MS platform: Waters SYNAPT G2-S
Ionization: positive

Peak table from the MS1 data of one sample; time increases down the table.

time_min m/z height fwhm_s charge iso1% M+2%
4.30 241.876 1.9e2 3 - - -
4.30 130.060 1.4e2 8 - - -
4.31 101.960 1.9e2 2 - - -
4.31 179.056 7.9e1 2 - - -
4.31 131.924 3.3e2 1 - - -
4.31 136.926 3.1e2 2 - - -
4.31 181.981 1.7e2 3 - - -
4.31 196.904 1.6e2 3 - - -
4.31 60.984 1.4e2 2 - - -
4.31 260.924 1.4e2 2 - - -
4.31 187.119 8.7e1 2 - - -
4.31 194.109 4.8e2 21 - - -
4.31 181.977 2.0e2 3 - - -
4.31 301.060 1.8e2 1 - - -
4.32 121.966 1.8e2 5 - - -
4.32 114.958 1.6e2 1 - - -
4.32 183.926 1.5e2 1 - - -
4.32 194.919 6.0e1 2 - - -
4.32 102.010 3.1e2 3 - - -
4.32 229.131 1.6e2 1 - - -
4.32 99.962 6.2e1 1 - - -
4.32 136.056 2.1e2 2 - - -
4.33 124.951 1.6e2 8 - - -
4.33 168.948 1.3e2 6 - - -
4.33 128.965 8.8e1 3 - - -
4.33 138.980 8.0e1 3 - - -
4.33 241.870 2.1e2 3 - - -
4.33 98.966 1.9e2 14 - - -
4.33 96.968 1.3e2 2 - - -
4.33 110.005 9.3e1 3 - - -
4.33 165.975 9.1e1 2 - - -
4.34 130.003 2.5e2 2 - - -
4.34 120.076 1.6e2 3 - - -
4.34 115.002 1.5e2 2 - - -
4.34 186.918 1.4e2 2 - - -
4.34 144.976 9.4e1 3 - - -
4.34 258.870 7.7e1 3 - - -
4.35 150.907 1.1e2 3 - - -
4.35 110.971 9.5e1 5 - - -
4.35 94.962 2.2e2 2 - - -
